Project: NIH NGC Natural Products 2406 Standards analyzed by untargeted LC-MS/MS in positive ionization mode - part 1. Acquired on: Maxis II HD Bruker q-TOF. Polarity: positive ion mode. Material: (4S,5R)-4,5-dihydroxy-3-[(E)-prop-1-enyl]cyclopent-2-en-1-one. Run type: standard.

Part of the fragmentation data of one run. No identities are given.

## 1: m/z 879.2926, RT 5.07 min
strong (>30%): 172.1147 471.1043
medium (5-30%): 116.0526 472.1060 473.1022
weak (<5%): 128.1426 286.0336

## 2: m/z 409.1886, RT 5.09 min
strong (>30%): 116.0537 172.1156 204.0851
medium (5-30%): 71.9895 162.0434
weak (<5%): 118.0678 128.1434 133.0822 140.1438 152.9678 173.1252 190.0529 205.0890 252.8767

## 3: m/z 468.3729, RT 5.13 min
strong (>30%): 125.0603 153.0559 440.3699 468.3677
medium (5-30%): 97.0593 101.0233 116.0528 127.0400 129.0192 167.0712 226.1085 280.2943 282.3139 298.3099 340.3550 450.3519
weak (<5%): 79.0523 110.0684 126.0641 128.0481 133.0923 135.0407 137.0615 151.0374 166.0471 183.0604 220.0164 258.8724 270.2494 283.0562 296.2656 299.3099 338.3474 396.3868 419.3708 441.3900

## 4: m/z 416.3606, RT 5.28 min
strong (>30%): 79.0220 338.3447
medium (5-30%): 93.0713 97.0635 97.1033 163.1473 303.3059 321.3179 339.3487
weak (<5%): 79.0537 86.0589 95.0860 100.0766 107.0869 111.0805 111.1150 114.0909 121.1004 135.1183 142.1642 149.1330 167.9815 184.1654 198.1760 226.2131 268.2668 322.3193 340.3953

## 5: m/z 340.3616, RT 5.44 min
strong (>30%): 340.3599
medium (5-30%): 88.0777
weak (<5%): 71.0490 122.0661 154.9790 173.0642 185.0975 186.0962 188.0243 251.0326 258.9724 263.0723 270.3181

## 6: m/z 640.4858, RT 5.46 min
strong (>30%): 227.2014 482.4227
medium (5-30%): 228.2045 483.4268 640.4813
weak (<5%): 300.2544 440.3044

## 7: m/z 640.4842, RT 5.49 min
strong (>30%): 227.2018 640.4805
medium (5-30%): 228.2062 482.4198 483.4224
weak (<5%): 300.2553 440.3038 470.4259 471.4191

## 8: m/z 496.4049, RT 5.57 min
strong (>30%): 125.0592 496.3999
medium (5-30%): 83.0107 87.0080 95.0457 97.0644 101.0087 101.0226 107.0498 127.0407 151.0365 153.0498 154.9789 167.0692 226.1006 233.7547 310.3476 320.2607 327.3416 424.4030 468.4021 469.4107 478.3886 479.3761
weak (<5%): 129.0222 129.0431 195.1283 212.2200 309.8301 311.3617 368.3925 373.1458 419.0110 436.3658 470.3596 494.5675

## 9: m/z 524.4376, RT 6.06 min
strong (>30%): 496.4387 524.4334
medium (5-30%): 101.0231 125.0609 127.0395 128.0368 129.0213 135.0436 153.0554 167.0677 226.1038 338.3802 354.3725 452.4564 506.4223 507.4281
weak (<5%): 71.0511 72.0892 93.0371 100.0786 107.0521 121.0215 133.9702 140.0408 147.0316 155.0363 162.0620 250.2563 284.1734 339.3844 340.3576 355.3865 378.4087 463.4362 496.3886 497.4417

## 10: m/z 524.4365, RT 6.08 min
strong (>30%): 125.0604 524.4328
medium (5-30%): 101.0245 123.0455 127.0411 129.0196 153.0561 167.0709 336.3694 338.3778 496.4359 506.4294
weak (<5%): 97.0637 102.0270 105.0453 111.0855 121.0299 126.0612 126.0903 128.0439 135.0526 137.0556 138.0556 155.0326 183.0663 226.1074 339.3818 394.4060 396.4240 421.3756 421.8241 452.4408 496.3610 497.4453 497.5611 507.4221

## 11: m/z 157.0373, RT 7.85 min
strong (>30%): 79.0230
medium (5-30%): 77.0021 79.0025 86.0056 92.9500 95.0103 104.0157 116.0072
weak (<5%): 77.9900 86.9952 95.9948 96.0068 110.9596 115.9645 116.9737

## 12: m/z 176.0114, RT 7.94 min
strong (>30%): 95.0098 104.0158
medium (5-30%): 76.9994 86.0046 86.9940 96.0013 107.0018 116.0067 125.0120 146.0076
weak (<5%): 108.9949 109.9864 117.0000 118.0005

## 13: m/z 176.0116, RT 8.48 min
strong (>30%): 86.0045 95.0103 104.0149
medium (5-30%): 72.9865 86.9956 91.8969 96.0058 116.0076 146.0091
weak (<5%): 76.9992 79.0205 107.0011 108.9954 119.8930 125.0109
